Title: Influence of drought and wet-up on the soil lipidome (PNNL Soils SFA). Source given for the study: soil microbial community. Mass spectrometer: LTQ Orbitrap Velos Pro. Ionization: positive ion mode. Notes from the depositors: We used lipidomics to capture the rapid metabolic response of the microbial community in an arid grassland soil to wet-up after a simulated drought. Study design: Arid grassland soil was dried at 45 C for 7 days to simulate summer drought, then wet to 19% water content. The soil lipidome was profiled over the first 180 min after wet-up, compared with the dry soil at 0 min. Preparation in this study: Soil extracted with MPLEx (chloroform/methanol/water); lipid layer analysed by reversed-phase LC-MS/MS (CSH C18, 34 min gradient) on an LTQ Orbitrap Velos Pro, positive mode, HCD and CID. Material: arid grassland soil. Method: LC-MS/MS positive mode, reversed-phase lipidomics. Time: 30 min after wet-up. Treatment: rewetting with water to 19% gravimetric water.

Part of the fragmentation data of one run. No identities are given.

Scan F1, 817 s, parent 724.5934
strong (>30%): 231.1699 421.3783 449.3728
medium (5-30%): 132.1016 185.1645 186.1484 199.1801 213.1594 227.1752 413.2750 466.3992 467.3835 520.4468 578.5338 676.5635
weak (<5%): 336.2890 651.5399 677.5659

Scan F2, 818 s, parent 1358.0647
strong (>30%): 679.4625 1339.9706 1340.8708
medium (5-30%): 530.5247 651.5315 727.3059 863.5254 1050.3926 1061.8378 1143.7557 1269.5834 1288.7495 1299.9156 1315.1034 1321.8370 1322.8325 1325.8165 1349.4714

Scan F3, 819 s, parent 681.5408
strong (>30%): 381.3831 421.3773 422.3803 423.3839 450.3756 451.3790 645.6276
medium (5-30%): 100.1117 185.1645 186.1676 231.1694 232.1718 322.2131 364.3560 403.1468 421.2738 449.3741
weak (<5%): 213.1600

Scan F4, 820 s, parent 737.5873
strong (>30%): 719.5652 737.5806
medium (5-30%): 669.3652 679.5533 701.5275 718.5729 720.5145
weak (<5%): 409.4164 411.2285 676.6937 677.5889 678.8395 692.5233 693.6329 700.5577 702.5558 705.3403 709.2319

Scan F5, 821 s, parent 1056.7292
strong (>30%): 643.4601 661.4346 1038.7786
medium (5-30%): 629.3705 647.4606 891.7755
weak (<5%): 592.3595 625.4988 662.1294 679.4041 873.7709 1028.6780 1039.8771

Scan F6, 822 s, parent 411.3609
strong (>30%): 393.3113
medium (5-30%): 157.0373 163.1371 229.1552 253.2025 271.2356 275.3046 317.1623 327.3296 341.2474 355.3024 383.4092 394.2697
weak (<5%): 243.1374 257.2301 287.1491 289.2262 313.2975

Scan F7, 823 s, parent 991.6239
strong (>30%): 513.2637 789.4877 920.5610 963.6686 973.6198
medium (5-30%): 283.0403 311.0902 424.2086 479.3793 495.2733 497.4088 642.4528 660.4550 807.5389 902.5583
weak (<5%): 681.4935 844.5785 946.6443

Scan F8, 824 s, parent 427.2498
strong (>30%): 178.9326 246.9901 260.9653 329.0421 409.3230
medium (5-30%): 164.9717 194.9158 223.0255 262.9697 276.9933 279.0259 343.1170 345.0858 347.1273 371.1569
weak (<5%): 265.0309 391.3610 410.3716

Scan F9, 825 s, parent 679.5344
strong (>30%): 566.4327 580.4368
medium (5-30%): 231.1267 344.2399 449.3731 548.4565 562.4343 661.5557
weak (<5%): 213.1991 467.4066 567.1257 651.4781

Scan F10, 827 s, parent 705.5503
strong (>30%): 592.4193 606.4534
medium (5-30%): 231.1137 344.2533 475.3722 574.4680 588.4668 677.5922 687.5813
weak (<5%): 213.0734 493.4403 564.4934 593.1168

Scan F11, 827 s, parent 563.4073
strong (>30%): 495.3094
medium (5-30%): 341.1952 371.1955 427.2738 439.2566 545.4374
weak (<5%): 409.2928 465.3433 493.3719 507.3196 527.4386 544.5965

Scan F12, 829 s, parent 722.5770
strong (>30%): 704.6186 705.5052
medium (5-30%): 620.5173 654.4921 664.5560 686.6719 703.6077
weak (<5%): 409.3861 581.5845 582.4026 638.4985 653.6276 662.6051 666.4426 676.7831 685.6792 687.6812 690.5737

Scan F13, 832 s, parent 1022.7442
strong (>30%): 296.1951 314.2055 397.2423 465.3672 550.4570 578.4504 591.3859 609.3940
medium (5-30%): 173.1281 201.1221 368.3517 396.3452 427.2884 483.3788 496.3093 532.4518 581.3997 627.4069

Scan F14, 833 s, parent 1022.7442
strong (>30%): 627.4153 1004.7277
medium (5-30%): 558.3491 609.3657 1022.7426
weak (<5%): 591.4529 645.5356 873.7000 891.6544 986.7961

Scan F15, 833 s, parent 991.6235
strong (>30%): 513.2717 920.6506 963.6927 973.7101
medium (5-30%): 283.1496 311.0555 424.1921 479.4074 497.3285 582.2889 642.4856 660.4017 789.5451 807.5644 902.1063 902.7202 919.9340 974.7410

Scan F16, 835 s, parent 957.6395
strong (>30%): 479.3152 755.5240 886.6581 929.7400 939.7490
medium (5-30%): 249.1315 277.1143 390.2275 642.5363 660.4202 773.5333 844.6193 868.6155
weak (<5%): 461.2515 497.5113 681.5790 887.3749 939.0594

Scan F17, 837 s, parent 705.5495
strong (>30%): 592.4191 606.4667
medium (5-30%): 231.0842 344.2176 475.3881 574.4055 687.5482 705.5396
weak (<5%): 213.0804 245.0908 493.4099 588.5355 669.5367 677.5834 686.5912 688.5084

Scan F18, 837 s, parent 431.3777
strong (>30%): 395.3355 413.3512
medium (5-30%): 412.4752
weak (<5%): 254.1762 272.1711 273.1558 297.2637 305.3231 314.3331 315.2620 329.1954 333.2593 385.3737 393.3907 394.3549 411.4712

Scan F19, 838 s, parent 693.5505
strong (>30%): 580.4208
medium (5-30%): 245.1323 358.2725 449.3890 562.4758
weak (<5%): 227.1161 467.3473 552.5367 665.5159 675.5454

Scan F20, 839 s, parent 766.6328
strong (>30%): 380.3156 748.6520 749.5730
medium (5-30%): 381.3428 439.4144 693.6566 706.5490 708.5759 730.5130 747.6917
weak (<5%): 522.5201 705.4534 707.6514 721.7693 722.7390 731.5731 734.6348 738.3384

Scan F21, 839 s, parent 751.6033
strong (>30%): 693.6226 733.6408
medium (5-30%): 474.4156 475.4205 512.4468 705.5596 706.5990 715.6251 719.6584 732.8097 734.6499
weak (<5%): 456.5004 457.4126 494.4069 495.3541 683.5605 691.6947 692.9432

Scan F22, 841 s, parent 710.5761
strong (>30%): 692.6547
medium (5-30%): 516.4818 674.5905 691.7136 693.5718
weak (<5%): 513.4315 530.6534 548.6014 596.6360 652.5145 665.5336 675.5921 678.5797 682.7434

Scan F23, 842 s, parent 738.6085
strong (>30%): 199.1801 245.1854 421.3781 449.3728
medium (5-30%): 132.1016 200.1641 227.1751 336.2891 427.2900 466.3992 467.3835 534.4615 580.4662
weak (<5%): 184.0731 403.3672 552.4722 562.4576 665.5566

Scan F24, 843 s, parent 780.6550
strong (>30%): 693.5125 762.6146 780.6562
medium (5-30%): 409.3258 744.5967 763.5298
weak (<5%): 245.1527 351.2508 352.3099 562.4235 694.3940 717.6375 720.6508 722.5632 734.5905 736.7776 748.5652

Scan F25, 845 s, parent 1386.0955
strong (>30%): 693.4941
medium (5-30%): 449.4297 580.6174 1326.4093 1350.0511 1354.2114 1367.5636 1368.2113
weak (<5%): 466.3799 467.5664 572.5222 665.6582 694.3641 1107.5098 1263.0566 1264.2346 1355.1576 1368.9994

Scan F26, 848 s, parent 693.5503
strong (>30%): 580.4436
medium (5-30%): 245.1573 358.2500 449.3827 562.4948
weak (<5%): 227.1361 552.4801 581.1014 665.6539 675.5287

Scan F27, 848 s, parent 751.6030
strong (>30%): 693.5391 733.5252 751.6119
medium (5-30%): 706.5056 715.4859 732.6182 734.4794
weak (<5%): 245.1141 409.3666 449.3507 481.4291 562.4303 665.6938 675.5974 694.4993 705.6947 719.6581 723.5931

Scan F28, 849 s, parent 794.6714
strong (>30%): 776.6610
medium (5-30%): 693.6953 734.6720 748.6475 758.7276 777.5021
weak (<5%): 318.3597 423.4988 538.5171 695.4821 718.6193 736.6017 738.6153 749.5386 750.7258 759.6723 762.6868 766.7691

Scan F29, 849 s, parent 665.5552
strong (>30%): 466.4303 647.5336
medium (5-30%): 200.1669 313.3024 384.4041 401.3799 449.3969 463.4478 534.4894 552.4976 580.5608 609.4739 629.5299 648.5532
weak (<5%): 245.1947 480.5315 597.5333 608.6204

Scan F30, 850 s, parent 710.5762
strong (>30%): 692.6403
medium (5-30%): 516.5837 674.6232 693.5444
weak (<5%): 262.2031 534.7117 586.4571 665.5593 675.7597

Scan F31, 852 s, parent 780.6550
strong (>30%): 693.5380 762.5992
medium (5-30%): 409.4180 722.5031 744.5879 748.5662 763.5856
weak (<5%): 245.1822 516.4899 653.2231 655.3216 694.4023 712.5283 726.5425 734.6157 735.6320 736.7047 745.4886

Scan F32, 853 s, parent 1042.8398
strong (>30%): 1024.7939
medium (5-30%): 652.6913 764.4053 973.6506 982.8693 1006.8016 1010.7784 1014.8032 1025.6786
weak (<5%): 618.4678 666.4705 772.6332 806.8484 850.7188 882.7513 957.6635 959.6815 984.6844

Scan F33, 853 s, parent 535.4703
strong (>30%): 467.2606 517.4280 535.4704
medium (5-30%): 237.1410 341.2206 343.1492 399.2922 411.2268
weak (<5%): 123.0611 219.1849 293.2108 461.4212 465.4377 467.8860 479.3109 499.4065 516.7163 518.3882

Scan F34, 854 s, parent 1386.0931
strong (>30%): 693.5535 1367.9464
medium (5-30%): 449.4436 580.7559 694.2320 720.5758 861.7979 974.7355 978.0537 1019.9348 1223.8639 1317.9832 1340.9202 1350.0396 1354.4901 1369.1492
weak (<5%): 956.3392 1186.0624

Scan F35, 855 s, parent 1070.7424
strong (>30%): 643.4125 661.4432 675.4659 1052.7880
medium (5-30%): 592.5099 657.3975 905.7594 1053.8550
weak (<5%): 625.3988 679.4021 887.8908 957.7379 958.8707 1026.9545 1034.8077

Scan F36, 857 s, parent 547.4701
strong (>30%): 237.1334 479.3391 529.4659 547.4637
medium (5-30%): 135.0600 219.1430 293.2108 299.2608 311.2158 423.2166 461.3462 463.3367 473.4767 491.3512 501.3835 511.3853 528.4910 530.3900

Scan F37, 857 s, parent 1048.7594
strong (>30%): 609.4002 627.4338 1030.7816
medium (5-30%): 917.8903
weak (<5%): 558.4357 591.4165 645.4955 899.7590 910.7040 935.7236 979.5779 990.7919 1012.8593 1016.9400 1031.9065

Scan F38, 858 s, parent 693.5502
strong (>30%): 580.4390
medium (5-30%): 245.1334 358.2395 449.3588 562.4462 675.5080
weak (<5%): 227.1069 467.3761 581.1008 665.5328

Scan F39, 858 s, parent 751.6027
strong (>30%): 693.5254 733.6052
medium (5-30%): 683.3683 706.7294 715.5619 732.7235 734.6446
weak (<5%): 409.3437 589.5981 667.3925 691.6271 694.2233 695.5039 705.8858 707.6476 716.6318 719.6888 723.5281

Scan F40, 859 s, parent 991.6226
strong (>30%): 513.2632 789.5383 902.5645 920.6287 963.6742 973.6939
medium (5-30%): 283.0663 311.0409 424.1957 479.3842 495.3681 497.3813 507.2935 642.4461 660.4606 807.5624 920.0281 972.8600

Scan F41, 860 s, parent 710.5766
strong (>30%): 692.6341
medium (5-30%): 674.6147 691.8678 693.5405
weak (<5%): 516.4843 652.4935 675.5729

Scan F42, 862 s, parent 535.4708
strong (>30%): 299.2498 467.3015 517.4269 535.4774
medium (5-30%): 237.1886 341.2912 343.2519 399.2501 411.2321 465.3303
weak (<5%): 219.2184 277.1248 285.2030 293.2787 461.4769 479.3261 499.4205 518.4557

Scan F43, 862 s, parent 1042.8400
strong (>30%): 1024.8737 1042.8271
medium (5-30%): 828.8265 1010.7208 1025.8212
weak (<5%): 696.7744 702.5524 764.7717 786.5393 974.8052 984.5389 997.0657 998.7473 999.5604 1006.9149 1007.8113 1011.6409 1034.3663

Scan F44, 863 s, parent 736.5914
strong (>30%): 380.3150 690.4708
medium (5-30%): 116.0701 381.3188 439.3886 440.3926 474.3777 498.3777 634.4105 717.5449 718.5401
weak (<5%): 133.1003 164.0926 184.0730 265.2511 282.2764 608.3949 689.4619

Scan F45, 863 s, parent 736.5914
strong (>30%): 690.5452 718.6230
medium (5-30%): 380.3341 381.4385 439.3981 689.5589 700.6072 701.5890 717.6055 719.6136
weak (<5%): 440.4701 498.4450 668.4777 676.7053 677.6601 678.7072 680.4481 691.5485

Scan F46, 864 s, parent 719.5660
strong (>30%): 606.4678
medium (5-30%): 245.1585 358.2562 475.4167 588.5307 701.5974
weak (<5%): 227.1263 493.3972 578.5897 607.1432 691.6274

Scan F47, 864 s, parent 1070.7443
strong (>30%): 564.4713 1070.7351
medium (5-30%): 187.1437 201.1227 215.1374 296.1967 314.2068 382.3681 383.2257 410.3627 447.2607 479.3816 497.3974 544.3032 592.4655 615.3943 625.3691 643.3834

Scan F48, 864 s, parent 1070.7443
strong (>30%): 643.4421 661.4515 1052.7268
medium (5-30%): 592.5361 647.5195
weak (<5%): 625.4959 657.5154 675.3727 887.7086 905.8032 1053.8208

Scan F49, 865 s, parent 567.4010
strong (>30%): 363.2316 427.3211 499.3633 548.6183 549.5040
medium (5-30%): 261.2279 273.0901 295.1412 301.0436 307.1505 345.2165 441.3537 481.3391 497.4070 498.5115 511.3953 531.4728 535.4117

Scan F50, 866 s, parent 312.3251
strong (>30%): 256.2232 294.2773 295.2307
medium (5-30%): 130.1364 158.0285 178.1555 187.2153 200.2576 219.1731 238.1430 239.1089 240.1236 242.2764 267.2173 277.2908 282.2205 284.3412 293.2063

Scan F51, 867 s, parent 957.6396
strong (>30%): 479.3148 773.6334 868.6279 886.6530 929.7250 939.7112
medium (5-30%): 249.1208 277.0992 390.2657 461.2708 497.4742 642.5242 660.5214 755.6244 844.5856 938.7658 940.5743
weak (<5%): 912.6510

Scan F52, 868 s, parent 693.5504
strong (>30%): 245.1853 421.3780 449.3726
medium (5-30%): 132.1015 185.1648 199.1800 227.1750 231.1700 336.2888 435.3936 463.3876 467.3840
weak (<5%): 155.1177 200.1641 213.1592 354.3010 466.3991 534.4654

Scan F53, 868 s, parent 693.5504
strong (>30%): 580.4886
medium (5-30%): 245.1693 358.2763 449.3855 562.5244 675.6277
weak (<5%): 227.1430 231.1560 344.2411 463.5237 467.3425 552.4322 665.5279 674.7752

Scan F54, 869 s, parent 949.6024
strong (>30%): 670.2979 671.3066 949.6013
medium (5-30%): 525.2489 597.2700 598.2774 627.3162 639.2805 875.5670
weak (<5%): 553.2792 611.2862 625.3014 626.3091 672.3154 876.5729 905.6110

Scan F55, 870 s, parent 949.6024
strong (>30%): 671.3734
medium (5-30%): 670.4451 672.3361 875.6249
weak (<5%): 597.3585 876.6022 889.6450 905.6737 931.7220

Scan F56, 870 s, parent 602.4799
strong (>30%): 334.2684 352.2454 584.5344
weak (<5%): 534.4091 583.5942

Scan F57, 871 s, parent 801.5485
strong (>30%): 184.0728
medium (5-30%): 185.0762 562.4304 563.4315 783.6597
weak (<5%): 124.9998 236.1479 474.3785 475.3812 545.4250

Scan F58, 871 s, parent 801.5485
strong (>30%): 219.1012 783.6019
medium (5-30%): 183.9879 562.6001 563.4766 765.6564 784.5775
weak (<5%): 456.4493 545.3857 699.3542 725.6898 728.5406 733.6279 743.6779 757.6053 766.5985 769.6033 773.4555

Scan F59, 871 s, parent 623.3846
strong (>30%): 455.1974 511.2596
medium (5-30%): 399.1347 567.3221

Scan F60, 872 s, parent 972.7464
strong (>30%): 954.7892
medium (5-30%): 954.0485 955.7716

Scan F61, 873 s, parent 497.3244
strong (>30%): 441.2838
medium (5-30%): 293.1031 479.4010
weak (<5%): 373.2004 427.2867

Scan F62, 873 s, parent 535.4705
strong (>30%): 467.2399 517.3856 535.4697
medium (5-30%): 237.1493 299.1930 341.1896 343.1728 399.2069 411.2152 465.3159
weak (<5%): 219.1511 279.2350 285.2513 331.2226 409.2942 479.3257 499.4361 518.3986

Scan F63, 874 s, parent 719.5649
strong (>30%): 606.5227
medium (5-30%): 245.1447 358.2757 475.3903 588.5047 605.8964 700.8176 701.5975
weak (<5%): 227.1333 493.4551 578.5325 683.6599 691.4995 702.5592

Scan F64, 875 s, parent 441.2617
strong (>30%): 423.3611
medium (5-30%): 205.1389 239.1470 291.2043 315.2350 385.2264 405.3553 409.4104 424.3769
weak (<5%): 203.0981 217.1612 261.0160 265.1386 317.3242 349.3266 395.3819 399.3520 413.4351

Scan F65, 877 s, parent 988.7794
strong (>30%): 698.6523 699.6330
medium (5-30%): 970.9304

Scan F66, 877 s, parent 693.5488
strong (>30%): 421.3782 449.3729
medium (5-30%): 132.1018 199.1800 227.1750 245.1854 336.2887 435.3934 463.3884 675.5754
weak (<5%): 95.0851 109.1010 115.0857 231.1697 282.2792 300.2909 354.2988 674.5693

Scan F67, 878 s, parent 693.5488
strong (>30%): 580.4465 675.5434
medium (5-30%): 245.1041 358.2413 449.3910 562.4409 594.4418 674.5964 693.5514
weak (<5%): 227.0492 231.1243 344.1626 463.4491 635.4646 637.3967 657.5958 665.5958 676.5616

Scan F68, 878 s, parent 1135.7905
strong (>30%): 1117.8008
medium (5-30%): 1099.9407 1103.6528

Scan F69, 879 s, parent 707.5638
strong (>30%): 594.4878
medium (5-30%): 245.1593 358.2911 463.4104 576.5100 688.7627 689.6206
weak (<5%): 227.1288 481.4272 566.5964 639.3788 671.5750 679.6332

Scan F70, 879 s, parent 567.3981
strong (>30%): 363.1919 427.2643 499.3336 511.2634 548.4860 549.4272
medium (5-30%): 295.1097 307.1740 362.2046 425.2934 426.3332 443.2129 481.4163 497.3709 498.4413 510.4928 531.4529 550.5207

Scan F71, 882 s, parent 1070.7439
strong (>30%): 643.3946 661.4153
medium (5-30%): 1052.7626
weak (<5%): 592.4075 625.4491 647.4113 905.7659 1034.8182 1053.7916

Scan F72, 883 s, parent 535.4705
strong (>30%): 299.2177 467.2914 517.4276
medium (5-30%): 219.2454 237.2311 341.1823 343.1688 399.2432 411.2285 465.3109
weak (<5%): 207.2466 285.1992 409.3512 468.0109 479.3656 499.3911 516.7872 518.3646

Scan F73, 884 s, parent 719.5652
strong (>30%): 606.5221 701.6149
medium (5-30%): 245.1226 358.2822 475.4161 588.4760 605.8965 700.7441
weak (<5%): 199.1208 227.1223 409.4128 447.4467 493.5125 578.5366 620.5219 683.6652 691.5646 702.5836

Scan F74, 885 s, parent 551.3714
strong (>30%): 425.2739 483.3589 495.3294 533.4754
medium (5-30%): 347.1878 415.2690 427.2657 463.3300 465.4875 479.3448 482.4250 515.4866 532.5242
weak (<5%): 291.1369 349.2962 361.1727 411.4007 481.3775
